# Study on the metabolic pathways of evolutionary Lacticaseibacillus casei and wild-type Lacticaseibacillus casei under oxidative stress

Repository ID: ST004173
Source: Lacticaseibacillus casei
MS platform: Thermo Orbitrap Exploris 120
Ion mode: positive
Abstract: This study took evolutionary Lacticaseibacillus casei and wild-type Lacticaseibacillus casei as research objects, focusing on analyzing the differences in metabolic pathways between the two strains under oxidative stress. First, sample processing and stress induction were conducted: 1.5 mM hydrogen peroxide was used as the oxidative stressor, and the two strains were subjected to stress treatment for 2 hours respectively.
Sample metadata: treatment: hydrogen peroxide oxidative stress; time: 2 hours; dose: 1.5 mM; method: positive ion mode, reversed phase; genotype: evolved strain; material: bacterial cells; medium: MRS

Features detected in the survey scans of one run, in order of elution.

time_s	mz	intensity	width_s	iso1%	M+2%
173	612.2992	1.1e7	5	36	8
173	465.2382	8.7e6	2	44	-
173	288.1918	4.7e6	2	-	-
173	618.7973	4.6e6	2	60	-
173	243.1339	4.1e6	2	-	-
173	432.2086	4.0e6	6	-	-
173	569.7593	3.2e6	4	45	-
173	290.1605	2.9e6	2	-	-
173	486.2571	2.8e6	1	-	-
173	385.1781	2.6e6	2	-	-
173	534.2400	2.5e6	2	30	-
173	537.2793	2.4e6	2	-	-
173	458.2248	1.2e7	2	23	-
173	261.1445	8.3e6	2	-	-
173	262.1523	2.5e6	2	79	-
173	540.2789	2.2e6	2	-	-
174	499.2151	6.7e6	3	26	-
174	304.1503	6.2e6	2	-	-
174	286.1761	5.5e6	11	-	-
174	459.2453	3.9e6	2	-	-
174	639.3108	3.3e6	3	41	-
174	405.2115	3.2e6	2	44	-
174	855.8725	2.1e6	2	116	-
174	498.5867	1.9e6	2	-	-
174	504.2489	1.3e7	3	59	-
174	487.2526	6.9e6	2	26	-
174	479.5795	2.7e6	4	102	-
174	515.2462	2.4e6	3	-	-
174	373.7001	2.1e6	3	76	-
174	410.2169	2.0e6	3	-	-
174	475.2463	1.9e6	3	49	-
174	472.2272	1.4e7	4	49	-
174	343.1975	8.8e6	3	21	-
174	584.3039	5.6e6	2	30	-
174	489.2250	5.2e6	2	-	-
174	463.2463	3.5e6	4	66	-
174	329.1819	2.3e6	4	-	-
174	333.1722	2.3e6	3	-	-
174	507.2322	2.1e6	2	45	-
174	636.3149	1.9e6	3	-	-
175	526.2626	1.1e7	2	30	-
175	276.1555	7.8e6	2	19	-
175	582.2889	7.5e6	2	-	-
175	662.8160	5.6e6	3	58	-
175	408.1984	4.9e6	3	37	-
175	570.2885	4.7e6	2	-	-
175	584.3394	4.7e6	3	27	-
175	348.1772	3.7e6	2	-	-
175	244.1291	3.4e6	2	-	-
175	388.2190	3.3e6	2	-	-
175	442.1928	3.1e6	3	44	-
175	409.9656	2.7e6	3	-	-
175	724.4106	4.3e6	2	42	-
175	234.1340	3.1e6	3	-	-
175	628.7916	2.8e6	3	-	-
175	424.5437	2.4e6	2	61	-
175	654.3022	1.3e7	3	61	-
175	456.1996	9.1e6	2	45	-
175	674.8289	7.4e6	3	82	-
175	629.7993	7.1e6	3	25	-
175	323.6708	6.2e6	2	35	-
175	453.5544	4.5e6	2	63	-
175	571.6117	4.2e6	2	72	-
175	122.0964	3.2e6	3	-	-
175	772.3096	2.4e6	3	-	-
175	436.2161	2.2e6	2	-	-
175	105.0699	2.0e6	2	-	-
175	505.7306	1.3e7	3	46	-
175	219.1340	1.0e7	2	-	-
175	489.9810	1.0e7	2	30	-
175	652.6382	1.0e7	2	99	-
175	489.7299	9.9e6	2	53	-
175	487.2371	7.9e6	2	90	-
175	291.6659	7.3e6	2	41	-
175	526.2425	6.2e6	2	63	-
175	312.1919	5.8e6	3	14	-
175	228.1342	5.2e6	3	-	-
175	730.3567	5.0e6	2	70	-
175	573.9485	3.1e6	3	92	-
175	359.2655	2.9e6	2	-	-
175	379.6932	2.5e6	2	-	-
175	355.7010	2.2e6	2	-	-
175	697.3137	2.1e6	3	-	-
175	412.6926	2.1e6	1	78	-
175	911.3922	2.0e6	2	60	-
176	334.1610	5.7e6	2	-	-
176	332.1817	5.0e6	2	-	-
176	180.1363	4.8e6	2	-	-
176	315.1479	2.9e6	2	34	-
176	747.8584	2.8e6	3	104	-
176	508.2415	2.1e6	3	-	-
176	211.1077	1.9e6	3	-	-
176	286.1398	1.9e6	2	-	-
176	332.2180	6.7e6	2	-	-
176	867.3847	5.5e6	2	41	-
176	267.6371	4.7e6	2	32	-
176	754.3368	4.7e6	3	47	20
176	457.2408	2.8e6	3	-	-
176	563.2826	2.5e6	2	66	-
176	377.6716	2.2e6	3	-	-
176	465.7293	2.1e6	3	52	-
176	272.1604	2.0e6	9	-	-
176	306.6532	7.3e6	3	28	-
176	438.7382	5.5e6	2	43	-
176	522.2662	4.6e6	2	70	-
176	568.6166	3.3e6	2	99	-
176	321.1844	2.7e6	3	38	-
176	480.7226	2.1e6	4	-	-
177	412.2252	9.4e6	2	41	-
177	423.2094	5.8e6	3	50	-
177	411.7272	5.4e6	2	-	-
177	564.7678	4.8e6	2	49	-
177	495.2568	4.6e6	3	25	-
177	373.2085	4.3e6	3	-	-
177	703.8375	3.5e6	3	71	-
177	344.6612	3.4e6	2	-	-
177	460.7145	2.8e6	2	65	-
177	583.2872	2.6e6	4	59	-
177	74.0926	2.6e6	2	-	-
177	695.3435	2.3e6	3	57	-
177	204.1362	2.2e6	1	-	-
177	499.2876	6.5e6	2	29	-
177	632.0655	5.0e6	2	84	-
177	391.2196	4.8e6	2	36	-
177	519.2414	4.4e6	1	-	-
177	597.7914	4.0e6	3	67	-
177	593.7762	3.8e6	3	65	-
177	466.5724	3.7e6	3	80	-
177	371.1992	2.9e6	2	-	-
177	215.1390	2.8e6	2	-	-
177	627.3149	2.6e6	5	-	-
177	712.3264	2.4e6	3	-	-
177	242.1863	2.4e6	5	-	-
177	306.1450	1.9e6	2	-	-
177	306.6771	1.3e7	2	36	-
177	632.3168	5.7e6	3	47	-
177	487.2540	3.4e6	2	-	-
177	221.6240	3.3e6	3	-	-
177	842.4185	2.1e6	2	126	-
177	510.1835	3.9e6	2	-	-
177	336.1899	3.7e6	3	30	-
177	367.1613	3.6e6	3	-	-
177	463.2201	2.6e6	4	52	-
177	510.9036	2.1e6	2	121	-
178	810.3636	7.1e6	2	46	15
178	302.1708	6.5e6	3	-	-
178	714.3432	4.8e6	2	38	-
178	797.3791	4.5e6	4	49	-
178	769.8573	4.5e6	3	81	-
178	86.0965	3.5e6	4	-	-
178	622.8073	3.4e6	2	72	-
178	657.9700	3.4e6	2	72	-
178	575.2666	2.9e6	2	39	-
178	380.1945	2.9e6	2	-	-
178	385.2201	2.8e6	2	-	-
178	357.6747	2.1e6	2	-	-
178	915.4254	2.1e6	2	99	-
178	493.7295	2.0e6	2	87	-
178	620.6866	2.0e6	2	-	-
178	519.2290	1.4e7	1	26	-
178	626.3150	6.1e6	3	-	-
178	514.2438	5.9e6	2	63	-
178	578.2487	2.5e6	2	-	-
178	524.7810	9.6e6	2	56	-
178	679.3533	6.7e6	2	36	-
178	375.1875	4.4e6	3	-	-
178	599.7953	3.4e6	3	-	-
178	271.1766	1.1e7	2	32	-
178	290.1712	6.1e6	2	13	-
178	767.3697	5.1e6	2	39	20
178	546.2600	3.6e6	2	48	-
178	641.8059	3.0e6	3	-	-
178	683.3383	3.0e6	6	31	-
178	497.2729	2.4e6	2	-	-
178	528.7721	2.3e6	2	-	-
178	835.3966	2.2e6	2	60	-
179	332.2182	1.1e7	2	18	-
179	418.2012	3.5e6	3	-	-
179	531.9381	3.0e6	2	87	-
179	528.2791	2.9e6	3	-	-
179	630.2721	2.4e6	3	-	-
179	331.6683	1.9e6	2	-	-
179	585.7827	1.4e7	2	77	-
179	744.6902	1.1e7	2	120	-
179	588.2999	7.7e6	3	28	-
179	339.6641	7.7e6	2	41	-
179	263.6346	7.0e6	2	30	-
179	401.2034	6.9e6	2	21	-
179	511.7730	5.2e6	2	51	-
179	250.1368	5.0e6	3	30	-
179	448.1833	2.9e6	2	-	-
179	330.1655	2.8e6	2	-	-
179	572.2672	2.7e6	4	-	-
179	487.2321	2.6e6	4	43	-
179	530.5980	2.3e6	2	74	-
179	276.1555	1.4e7	2	15	-
179	519.2418	9.9e6	2	23	-
179	213.1234	5.4e6	2	-	-
179	368.1751	3.6e6	2	31	-
179	610.7855	3.5e6	3	-	-
179	317.1824	3.4e6	3	-	-
179	600.6042	3.2e6	2	82	-
179	655.3073	3.0e6	3	49	-
179	315.1819	2.6e6	2	-	-
179	266.1603	2.2e6	3	-	-
179	833.3717	2.1e6	3	103	-
180	710.3481	4.1e6	3	35	-
180	511.7488	3.4e6	2	52	-
180	298.6796	2.6e6	2	-	-
180	600.2915	2.5e6	5	75	-
180	281.1556	2.4e6	3	-	-
180	793.3829	2.1e6	2	87	-
180	387.2716	2.0e6	2	-	-
180	256.1768	2.0e6	2	-	-
180	461.7172	9.8e6	3	50	-
180	634.3216	7.2e6	3	65	-
180	611.6266	6.4e6	2	83	-
180	360.2131	4.8e6	2	-	-
180	371.2290	4.1e6	2	-	-
180	308.1709	3.8e6	2	45	-
180	266.1485	2.4e6	2	-	-
180	320.1820	2.4e6	2	-	-
180	922.4282	2.4e6	3	61	-
180	712.3636	5.8e6	2	41	-
180	485.3587	5.3e6	2	31	-
180	399.2353	4.2e6	1	-	-
180	219.1290	3.9e6	2	-	-
180	300.2018	3.8e6	7	-	-
180	267.4815	2.9e6	3	57	-
180	440.2519	2.8e6	2	-	-
180	398.6900	2.3e6	2	-	-
180	684.3061	2.3e6	3	66	-
180	784.8553	2.2e6	2	-	-
180	299.6998	2.2e6	1	-	-
180	611.2888	2.1e6	4	-	-
180	596.3061	2.1e6	6	-	-
180	302.1962	1.5e7	2	18	-
180	549.2464	1.2e7	2	71	-
180	728.8370	7.8e6	2	65	-
180	338.1455	5.9e6	2	35	-
180	440.2358	5.0e6	2	57	-
180	756.3535	4.3e6	2	53	-
180	497.7322	3.6e6	2	46	-
180	823.3644	3.3e6	2	89	-
180	378.5333	3.3e6	3	76	-
180	249.6735	3.0e6	2	-	-
180	456.2315	2.6e6	4	-	-
180	438.2446	2.2e6	2	-	-
180	265.1708	2.0e6	2	-	-
181	950.9439	1.4e7	2	103	-
181	798.8597	3.8e6	2	76	-
181	538.2862	3.5e6	2	57	-
181	661.8253	3.3e6	2	76	-
181	484.7439	3.1e6	3	49	-
181	906.4328	2.6e6	3	40	-
181	690.3343	2.2e6	2	-	-
181	244.6575	2.2e6	3	-	-
181	649.8197	2.1e6	3	74	-
181	389.2034	2.1e6	11	-	-
181	481.2459	2.0e6	2	-	-
181	563.7726	2.0e6	3	111	-
181	469.7146	1.3e7	2	41	-
181	736.3642	9.5e6	2	43	15
181	302.1440	8.4e6	2	31	-
181	363.7114	8.1e6	3	45	-
181	453.7196	7.8e6	2	50	-
181	390.6925	5.3e6	3	49	-
181	800.3814	3.7e6	2	50	-
181	593.7797	3.2e6	3	65	-
181	324.1630	3.0e6	2	-	-
181	650.9780	2.5e6	2	104	-
181	686.8354	2.4e6	1	81	-
181	315.6948	2.2e6	2	56	-
181	671.9816	2.0e6	4	116	-
181	343.1850	2.0e6	3	-	-
181	285.1347	1.5e7	2	17	-
181	603.2812	1.2e7	3	31	12
181	634.2955	7.7e6	2	118	-
181	368.6854	5.6e6	2	37	-
181	456.2813	4.1e6	3	-	-
181	302.2075	4.0e6	3	-	-
181	433.5486	4.0e6	2	57	-
181	720.8405	3.1e6	2	61	-
181	938.4218	3.0e6	3	61	-
181	811.3964	2.8e6	3	-	-
182	304.1505	5.5e6	3	-	-
182	478.2501	4.1e6	3	63	-
182	233.1443	3.9e6	3	25	-
182	776.8575	2.6e6	1	-	-
182	568.9403	2.2e6	3	90	-
182	756.8482	2.0e6	2	114	-
182	304.1769	1.2e7	2	13	-
182	242.1862	5.5e6	2	-	-
182	420.7325	4.7e6	2	47	-
182	617.2775	2.5e6	3	74	-
182	539.7437	2.4e6	3	-	-
182	618.3253	1.5e7	3	29	-
182	222.6262	7.5e6	3	22	-
182	783.4364	6.5e6	2	46	-
182	650.2881	5.3e6	3	-	-
182	435.2279	4.7e6	3	43	-
182	448.2023	4.2e6	3	52	-
182	277.1181	3.8e6	2	-	-
182	473.7498	3.6e6	3	51	-
182	357.1954	3.0e6	3	-	-
182	205.0971	3.0e6	3	-	-
182	668.9851	2.5e6	2	175	-
182	359.2291	2.4e6	2	-	-
182	473.2269	2.4e6	2	-	-
182	318.1297	2.2e6	3	-	-
182	317.6816	6.7e6	2	45	-
182	655.3230	5.2e6	2	69	-
182	631.3183	4.3e6	2	77	-
182	759.3696	4.1e6	2	110	-
182	508.2566	3.8e6	2	65	-
182	387.2242	3.7e6	3	-	-
182	424.1716	3.7e6	2	-	-
183	618.7785	8.1e6	2	57	-
183	911.3884	7.5e6	2	100	-
183	338.1768	6.2e6	3	35	-
183	215.1390	6.0e6	2	-	-
183	753.8449	5.7e6	2	76	-
183	606.2981	2.5e6	2	42	-
183	506.2465	2.2e6	2	-	-
183	425.2090	2.2e6	2	-	-
183	723.8541	2.2e6	2	87	-
183	573.2699	2.0e6	2	-	-
183	466.7325	5.2e6	2	50	-
183	853.4542	3.3e6	2	46	-
183	499.2337	3.2e6	2	50	-
183	439.2260	3.1e6	2	57	-
183	505.2326	3.0e6	2	45	-
183	300.1794	2.7e6	2	-	-
183	554.5782	2.4e6	2	92	-
183	293.1716	2.1e6	1	-	-
183	748.3573	2.0e6	2	70	-
183	383.7197	1.2e7	2	35	-
183	633.3161	6.9e6	2	74	-
183	565.7515	6.1e6	2	63	-
183	832.4012	5.2e6	2	90	-
183	584.7837	5.1e6	2	50	-
183	360.6875	4.7e6	2	31	-
183	378.7037	3.9e6	2	-	-
183	575.2630	3.8e6	3	53	-
183	157.0972	3.3e6	2	-	-
183	375.1881	3.2e6	4	-	-
183	530.2944	3.1e6	2	-	-
183	511.2326	3.0e6	3	60	-
183	777.3605	3.0e6	3	-	-
183	192.1383	2.3e6	11	-	-
183	337.1504	2.1e6	2	-	-
184	695.3432	1.3e7	3	76	-
184	195.1128	1.0e7	2	9	-
184	260.1605	9.2e6	2	-	-
184	527.2828	8.4e6	4	28	-
184	587.2839	5.2e6	3	41	-
184	304.1869	5.2e6	2	-	-
184	598.3205	4.8e6	2	32	-
184	468.2331	3.9e6	2	42	-
184	533.2510	3.6e6	2	40	-
184	545.2569	3.5e6	3	38	-
184	318.2022	3.0e6	2	-	-
184	435.2418	3.0e6	2	65	-
184	330.2026	2.2e6	3	-	-
184	498.7360	2.1e6	2	-	-
184	418.6928	2.0e6	3	-	-
184	432.6962	6.9e6	3	49	-
184	214.6288	6.4e6	2	21	-
184	499.2570	5.4e6	3	54	-
184	788.3750	4.8e6	2	82	-
184	253.1183	4.3e6	2	-	-
184	767.3692	3.0e6	3	67	-
184	462.7195	2.8e6	3	-	-
184	317.1824	2.7e6	3	-	-
184	312.1613	2.3e6	1	-	-
184	592.2628	2.0e6	2	-	-
184	615.3106	7.9e6	2	27	-
184	785.3604	7.1e6	2	77	-
184	555.2968	4.4e6	2	-	-
184	611.2790	3.1e6	2	-	-
184	561.2888	3.0e6	3	-	-
184	507.2541	3.0e6	1	92	-
184	423.1997	2.9e6	2	-	-
184	258.1698	2.5e6	2	-	-
184	656.8117	2.5e6	2	-	-
184	717.3440	2.4e6	3	-	-
184	342.1716	2.3e6	3	-	-
184	404.2021	2.3e6	2	66	-
184	472.2407	7.1e6	3	43	-
184	256.8504	4.8e6	2	50	-
184	441.2349	4.0e6	2	-	-
184	600.2996	3.8e6	4	32	-
184	212.1337	3.4e6	2	-	-
184	352.1505	3.2e6	2	-	-
184	345.1448	3.0e6	2	-	-
184	441.7196	3.0e6	2	-	-
184	203.1390	3.0e6	2	-	-
184	466.2404	3.0e6	2	-	-
184	228.1343	2.6e6	2	-	-
184	235.6704	2.5e6	3	-	-
